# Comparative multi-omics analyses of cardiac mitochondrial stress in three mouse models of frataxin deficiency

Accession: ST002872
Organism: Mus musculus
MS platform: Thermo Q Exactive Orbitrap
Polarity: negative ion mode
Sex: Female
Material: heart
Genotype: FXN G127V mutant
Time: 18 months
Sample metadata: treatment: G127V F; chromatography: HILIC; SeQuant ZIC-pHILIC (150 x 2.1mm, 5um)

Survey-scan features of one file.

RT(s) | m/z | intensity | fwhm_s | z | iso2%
480 | 203.014 | 5.4e4 | 10 | - | -
480 | 187.035 | 3.2e4 | 6 | - | -
482 | 280.067 | 6.3e4 | 14 | - | -
482 | 313.039 | 4.8e4 | 14 | - | -
482 | 300.112 | 3.3e4 | 14 | - | -
483 | 180.059 | 5.8e4 | 15 | - | -
483 | 141.019 | 5.2e4 | 11 | - | -
485 | 126.998 | 1.4e5 | 20 | - | -
485 | 293.033 | 1.2e5 | 10 | - | -
485 | 92.032 | 7.3e4 | 18 | - | -
486 | 263.040 | 9.6e4 | 23 | - | -
486 | 389.038 | 7.7e4 | 12 | - | -
486 | 222.969 | 4.5e4 | 17 | - | -
486 | 373.060 | 4.2e4 | 9 | - | -
486 | 313.051 | 2.6e4 | 12 | - | -
486 | 419.048 | 1.7e4 | 12 | - | -
487 | 187.049 | 1.4e5 | 18 | 1 | 73
487 | 343.050 | 6.9e4 | 7 | - | -
487 | 323.109 | 5.2e4 | 12 | - | -
488 | 143.046 | 1.4e5 | 18 | - | -
488 | 202.041 | 1.0e5 | 16 | - | -
488 | 281.051 | 9.8e4 | 18 | - | -
488 | 128.072 | 9.2e4 | 20 | - | -
488 | 135.031 | 7.4e4 | 10 | - | -
488 | 292.059 | 5.1e4 | 10 | - | -
488 | 148.980 | 2.9e4 | 21 | - | -
488 | 188.056 | 2.0e4 | 16 | - | -
490 | 359.027 | 9.6e4 | 23 | - | -
490 | 146.983 | 9.2e4 | 22 | - | -
490 | 94.990 | 6.3e4 | 133 | - | -
490 | 114.024 | 5.6e4 | 14 | - | -
490 | 119.037 | 2.6e4 | 11 | - | -
491 | 115.021 | 1.4e5 | 22 | - | -
491 | 88.821 | 1.1e5 | 12 | - | -
491 | 271.052 | 9.3e4 | 15 | - | -
491 | 405.002 | 2.2e4 | 16 | - | -
491 | 283.041 | 2.2e4 | 20 | - | -
492 | 171.015 | 9.4e4 | 26 | - | -
492 | 89.229 | 7.5e4 | 17 | - | -
492 | 174.002 | 6.4e4 | 18 | - | -
492 | 137.987 | 1.6e4 | 7 | - | -
493 | 148.044 | 1.5e5 | 29 | - | -
493 | 119.947 | 8.0e4 | 85 | - | -
493 | 255.108 | 7.8e4 | 9 | - | -
493 | 172.025 | 1.6e4 | 9 | - | -
495 | 186.992 | 5.7e4 | 14 | - | -
495 | 389.025 | 3.0e4 | 21 | - | -
496 | 90.030 | 1.3e5 | 10 | - | -
496 | 329.016 | 8.5e4 | 14 | - | -
496 | 116.928 | 6.7e4 | 14 | - | -
496 | 136.891 | 4.1e4 | 11 | - | -
497 | 155.002 | 1.6e5 | 45 | - | -
497 | 225.098 | 1.2e5 | 9 | - | -
497 | 263.094 | 6.0e4 | 12 | - | -
497 | 228.072 | 3.9e4 | 7 | - | -
497 | 200.020 | 3.7e4 | 7 | - | -
497 | 256.236 | 3.0e4 | 105 | - | -
497 | 297.076 | 3.0e4 | 11 | - | -
498 | 299.091 | 1.3e5 | 10 | - | -
498 | 203.050 | 7.2e4 | 12 | - | -
498 | 292.031 | 4.7e4 | 14 | - | -
498 | 365.031 | 3.3e4 | 16 | - | -
498 | 112.012 | 2.6e4 | 12 | - | -
498 | 203.029 | 1.4e4 | 9 | - | -
498 | 313.114 | 1.3e4 | 7 | - | -
499 | 198.075 | 4.0e4 | 7 | - | -
499 | 83.014 | 1.9e4 | 11 | - | -
501 | 134.895 | 1.0e5 | 73 | - | -
501 | 228.000 | 8.9e4 | 20 | - | -
501 | 168.078 | 7.0e4 | 13 | - | -
501 | 169.025 | 1.3e4 | 7 | - | -
502 | 274.061 | 4.6e4 | 14 | - | -
502 | 258.083 | 2.9e4 | 6 | - | -
502 | 256.996 | 2.5e4 | 16 | - | -
502 | 174.012 | 2.1e4 | 15 | - | -
502 | 191.046 | 1.3e4 | 9 | - | -
503 | 157.062 | 2.9e4 | 9 | - | -
503 | 338.070 | 2.4e4 | 12 | - | -
503 | 234.033 | 2.3e4 | 9 | - | -
503 | 139.023 | 2.3e4 | 33 | - | -
503 | 150.042 | 2.1e4 | 9 | - | -
503 | 196.025 | 1.8e4 | 15 | - | -
504 | 282.084 | 1.3e5 | 13 | - | -
504 | 256.068 | 8.3e4 | 13 | - | -
504 | 354.048 | 4.4e4 | 11 | - | -
504 | 121.944 | 3.1e4 | 25 | - | -
504 | 89.040 | 2.7e4 | 16 | - | -
504 | 116.043 | 2.2e4 | 48 | - | -
504 | 170.082 | 2.0e4 | 38 | - | -
504 | 436.050 | 2.0e4 | 10 | - | -
504 | 146.011 | 1.9e4 | 15 | - | -
504 | 145.062 | 1.9e4 | 10 | - | -
506 | 156.991 | 7.9e4 | 96 | - | -
506 | 135.031 | 5.2e4 | 13 | - | -
506 | 154.025 | 4.0e4 | 21 | - | -
506 | 203.104 | 3.9e4 | 7 | - | -
506 | 188.056 | 2.2e4 | 25 | - | -
507 | 217.083 | 8.0e4 | 9 | - | -
507 | 196.059 | 5.7e4 | 13 | - | -
507 | 272.045 | 5.5e4 | 15 | - | -
507 | 241.217 | 2.6e4 | 34 | - | -
507 | 85.004 | 1.8e4 | 38 | - | -
508 | 168.041 | 1.9e4 | 12 | - | -
508 | 175.051 | 1.7e4 | 16 | - | -
509 | 150.001 | 4.7e4 | 9 | - | -
509 | 211.082 | 3.2e4 | 16 | - | -
509 | 125.900 | 3.2e4 | 22 | - | -
509 | 152.023 | 2.9e4 | 17 | - | -
509 | 195.933 | 2.7e4 | 21 | - | -
509 | 197.045 | 1.8e4 | 13 | - | -
509 | 195.041 | 1.7e4 | 15 | - | -
509 | 128.040 | 1.7e4 | 9 | - | -
510 | 147.066 | 7.4e4 | 17 | - | -
510 | 202.029 | 4.1e4 | 15 | - | -
510 | 149.988 | 4.0e4 | 22 | - | -
510 | 148.970 | 3.0e4 | 16 | - | -
510 | 121.004 | 2.3e4 | 39 | - | -
510 | 118.030 | 1.5e4 | 10 | - | -
512 | 263.015 | 3.0e4 | 14 | - | -
512 | 111.045 | 2.2e4 | 76 | - | -
512 | 209.949 | 2.0e4 | 11 | - | -
512 | 185.045 | 1.6e4 | 9 | - | -
513 | 169.017 | 7.6e4 | 14 | - | -
513 | 377.966 | 3.5e4 | 15 | - | -
513 | 225.927 | 3.4e4 | 15 | - | -
513 | 290.136 | 3.2e4 | 12 | - | -
513 | 263.117 | 2.8e4 | 11 | - | -
513 | 304.955 | 2.7e4 | 15 | - | -
513 | 113.061 | 2.7e4 | 101 | - | -
513 | 288.999 | 2.3e4 | 7 | - | -
513 | 144.981 | 2.2e4 | 37 | - | -
513 | 225.995 | 1.8e4 | 15 | - | -
514 | 222.952 | 7.8e4 | 17 | - | -
514 | 301.980 | 7.7e4 | 21 | - | -
514 | 213.013 | 6.8e4 | 11 | - | -
514 | 210.038 | 4.5e4 | 11 | - | -
514 | 206.974 | 3.2e4 | 17 | - | -
514 | 286.024 | 3.0e4 | 10 | - | -
514 | 368.027 | 1.8e4 | 6 | - | -
515 | 222.134 | 1.4e5 | 15 | - | -
515 | 204.000 | 9.3e4 | 20 | - | -
515 | 213.124 | 6.6e4 | 14 | - | -
515 | 286.003 | 5.0e4 | 18 | - | -
515 | 129.970 | 2.7e4 | 102 | - | -
515 | 143.054 | 2.1e4 | 11 | - | -
515 | 177.047 | 1.8e4 | 20 | - | -
515 | 228.084 | 1.6e4 | 7 | - | -
515 | 343.037 | 1.6e4 | 9 | - | -
515 | 273.146 | 1.6e4 | 9 | - | -
517 | 114.936 | 9.0e4 | 42 | - | -
517 | 139.051 | 6.4e4 | 29 | - | -
517 | 150.001 | 5.6e4 | 27 | - | -
517 | 135.031 | 4.2e4 | 10 | - | -
517 | 155.071 | 2.8e4 | 89 | - | -
517 | 119.039 | 1.7e4 | 6 | - | -
517 | 119.025 | 1.5e4 | 16 | - | -
518 | 359.014 | 6.7e4 | 29 | - | -
518 | 361.989 | 4.1e4 | 16 | - | -
518 | 456.995 | 2.6e4 | 11 | - | -
518 | 128.039 | 2.4e4 | 18 | - | -
518 | 88.934 | 1.8e4 | 9 | - | -
518 | 368.006 | 1.8e4 | 17 | - | -
518 | 147.963 | 1.7e4 | 14 | - | -
518 | 172.025 | 1.6e4 | 25 | - | -
518 | 125.047 | 1.6e4 | 9 | - | -
518 | 83.014 | 1.5e4 | 7 | - | -
519 | 283.028 | 9.7e4 | 32 | 1 | -
519 | 374.992 | 7.2e4 | 27 | - | -
519 | 154.025 | 3.5e4 | 7 | - | -
519 | 177.967 | 3.0e4 | 22 | - | -
519 | 441.018 | 2.9e4 | 12 | - | -
519 | 178.978 | 2.9e4 | 38 | - | -
519 | 168.066 | 2.9e4 | 52 | - | -
519 | 192.066 | 2.5e4 | 29 | - | -
519 | 383.983 | 2.4e4 | 16 | - | -
519 | 205.997 | 1.6e4 | 11 | - | -
520 | 206.046 | 2.1e4 | 17 | - | -
520 | 241.035 | 1.2e4 | 9 | - | -
522 | 89.001 | 7.9e4 | 4 | - | -
522 | 195.044 | 5.4e4 | 15 | - | -
522 | 139.040 | 3.3e4 | 47 | - | -
522 | 141.067 | 2.2e4 | 15 | - | -
522 | 144.045 | 2.1e4 | 61 | - | -
522 | 125.044 | 2.0e4 | 48 | - | -
522 | 72.009 | 1.8e4 | 18 | - | -
522 | 185.057 | 1.7e4 | 18 | - | -
523 | 89.046 | 1.3e5 | 15 | - | -
523 | 182.046 | 3.3e4 | 136 | - | -
523 | 89.007 | 2.9e4 | 6 | - | -
523 | 118.005 | 2.3e4 | 81 | - | -
523 | 149.035 | 2.1e4 | 39 | - | -
523 | 236.992 | 1.7e4 | 14 | - | -
523 | 273.076 | 1.4e4 | 18 | - | -
523 | 181.051 | 1.3e4 | 9 | - | -
523 | 186.041 | 1.2e4 | 10 | - | -
524 | 305.096 | 2.7e4 | 5 | - | -
524 | 381.083 | 1.9e4 | 5 | - | -
525 | 142.998 | 1.6e5 | 7 | - | -
525 | 187.010 | 4.9e4 | 79 | - | -
525 | 202.029 | 3.1e4 | 5 | - | -
